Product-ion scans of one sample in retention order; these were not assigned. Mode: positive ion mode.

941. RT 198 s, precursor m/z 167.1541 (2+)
1. 167.1543  100.0
2. 125.0822  51.6
3. 122.0964  26.9
4. 150.1277  25.4
5. 96.0807  20.1
6. 124.1121  16.9
7. 72.0808  8.4
8. 70.0652  5.5
9. 125.1073  5.0
10. 98.0964  4.8

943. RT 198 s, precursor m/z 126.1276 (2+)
1. 126.1277  100.0
2. 56.0498  6.0
3. 84.0808  4.9
4. 97.0886  4.0
5. 98.0964  3.9
6. 72.0808  2.6
7. 55.0546  2.6
8. 82.0651  2.4
9. 70.0652  2.4
10. 81.0699  2.4

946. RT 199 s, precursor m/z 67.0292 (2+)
1. 67.0292  100.0
2. 67.0543  0.9

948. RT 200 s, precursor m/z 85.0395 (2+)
1. 85.0396  100.0
2. 85.0760  3.6

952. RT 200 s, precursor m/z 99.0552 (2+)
1. 99.0552  100.0
2. 58.0290  31.9
3. 72.0444  27.8
4. 57.0450  22.2
5. 82.0480  13.8
6. 56.0498  13.6
7. 71.0685  13.0
8. 70.0651  7.3
9. 71.0604  6.7
10. 82.0650  6.0

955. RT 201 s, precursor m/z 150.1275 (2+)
1. 150.1277  100.0
2. 135.1042  17.2
3. 109.0760  5.2
4. 122.0964  3.6
5. 109.0886  3.4
6. 105.0699  2.5
7. 67.0292  2.3
8. 148.1121  1.7
9. 68.0496  1.6
10. 108.0807  1.5

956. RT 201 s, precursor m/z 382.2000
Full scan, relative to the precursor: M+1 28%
1. 74.0964  100.0

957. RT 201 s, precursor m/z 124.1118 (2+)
1. 124.1122  100.0
2. 83.0604  96.3
3. 83.0560  41.5
4. 83.0240  26.2
5. 82.0526  24.0
6. 81.0699  19.9

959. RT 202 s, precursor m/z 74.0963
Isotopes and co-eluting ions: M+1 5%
1. 74.0964  100.0

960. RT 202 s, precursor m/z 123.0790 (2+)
1. 82.0525  100.0
2. 123.0789  5.3

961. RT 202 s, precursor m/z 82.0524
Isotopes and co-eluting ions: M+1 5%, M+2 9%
1. 55.0375  100.0
2. 82.0526  69.5
3. 54.0341  21.7

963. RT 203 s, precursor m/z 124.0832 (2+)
1. 124.0870  100.0
2. 83.0603  4.8
3. 83.0559  1.7
4. 82.0526  1.0
5. 81.0699  0.7
6. 83.0239  0.6
7. 73.8245  0.6

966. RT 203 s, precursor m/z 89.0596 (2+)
1. 89.0597  100.0
2. 72.0443  19.7
3. 71.0685  9.3
4. 58.0289  5.8
5. 91.6212  5.4
6. 72.0807  4.9
7. 100.4302  3.8
8. 64.1034  3.7
9. 56.5482  3.7
10. 62.9114  3.6

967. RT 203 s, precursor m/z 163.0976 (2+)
1. 54.0342  100.0
2. 81.0447  63.5
3. 122.0713  54.6
4. 163.0979  25.2
5. 57.0702  20.4
6. 89.0597  17.8
7. 121.0284  10.3
8. 55.0545  6.8
9. 140.0819  4.3
10. 82.0525  3.4

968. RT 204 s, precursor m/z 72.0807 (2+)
1. 72.0808  100.0
2. 55.0420  1.8
3. 55.0546  1.5

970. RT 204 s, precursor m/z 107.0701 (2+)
1. 66.0339  100.0
2. 89.0597  30.2
3. 79.0541  2.6
4. 56.0498  2.5
5. 63.0442  2.0

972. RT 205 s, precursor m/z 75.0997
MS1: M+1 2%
1. 75.0998  100.0
2. 58.0290  0.6

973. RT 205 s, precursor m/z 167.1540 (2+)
1. 167.1542  100.0
2. 125.0822  71.0
3. 122.0964  25.9
4. 150.1277  24.7
5. 96.0807  18.3
6. 124.1121  17.6
7. 72.0808  7.3
8. 70.0652  5.6
9. 98.0964  5.0
10. 125.1073  4.3

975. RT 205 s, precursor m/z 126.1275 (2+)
1. 126.1277  100.0
2. 56.0498  5.9
3. 84.0808  5.0
4. 97.0886  4.5
5. 98.0964  3.7
6. 72.0808  3.1
7. 82.0651  2.9
8. 55.0545  2.7
9. 81.0699  2.5
10. 109.0760  2.3

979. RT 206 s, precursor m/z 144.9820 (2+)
1. 121.9661  100.0
2. 100.1120  37.5
3. 58.0654  22.1
4. 62.9292  14.3
5. 103.9555  4.7
6. 72.0808  3.6
7. 89.0597  2.8
8. 128.1433  2.6
9. 144.9822  2.2
10. 101.1154  2.2

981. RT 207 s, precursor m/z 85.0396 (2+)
1. 85.0396  100.0
2. 85.0760  2.7

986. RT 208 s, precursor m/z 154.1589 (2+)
1. 154.1590  100.0
2. 72.0808  62.9
3. 112.1120  22.3
4. 58.0654  17.3
5. 72.0444  8.1
6. 125.1199  2.1
7. 126.0774  1.3

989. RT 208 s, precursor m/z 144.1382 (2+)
1. 72.0808  100.0
2. 100.1120  96.2
3. 144.1383  42.8
4. 58.0654  27.2
5. 126.1277  6.0
6. 81.0699  4.4
7. 86.0963  2.1
8. 98.0964  2.1

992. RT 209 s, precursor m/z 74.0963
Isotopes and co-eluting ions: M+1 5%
1. 74.0964  100.0

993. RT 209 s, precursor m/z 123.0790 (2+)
1. 82.0525  100.0
2. 123.0790  5.7

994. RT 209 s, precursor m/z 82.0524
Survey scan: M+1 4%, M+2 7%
1. 82.0525  100.0
2. 55.0375  71.8
3. 54.0342  35.0
4. 67.0291  7.0
5. 67.0416  3.3

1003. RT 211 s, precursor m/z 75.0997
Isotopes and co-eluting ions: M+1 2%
1. 75.0998  100.0
2. 58.0290  0.5

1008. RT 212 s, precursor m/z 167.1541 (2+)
1. 167.1542  100.0
2. 125.0821  43.3
3. 122.0964  24.1
4. 150.1277  22.9
5. 96.0807  17.6
6. 124.1120  14.3
7. 72.0808  6.5
8. 98.0964  6.1
9. 70.0651  5.0
10. 125.1073  3.6

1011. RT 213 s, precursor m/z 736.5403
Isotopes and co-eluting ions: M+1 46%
1. 74.0963  100.0

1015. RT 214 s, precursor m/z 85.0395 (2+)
1. 85.0396  100.0
2. 91.6209  1.2
3. 91.6239  0.7

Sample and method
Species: Mus musculus
Instrument: Thermo Exactive Plus Orbitrap
Treatment: cystine starvation
Time: 9 h
Method: HILIC, positive mode
Genotype: wild type
Material: bone marrow-derived macrophages
Run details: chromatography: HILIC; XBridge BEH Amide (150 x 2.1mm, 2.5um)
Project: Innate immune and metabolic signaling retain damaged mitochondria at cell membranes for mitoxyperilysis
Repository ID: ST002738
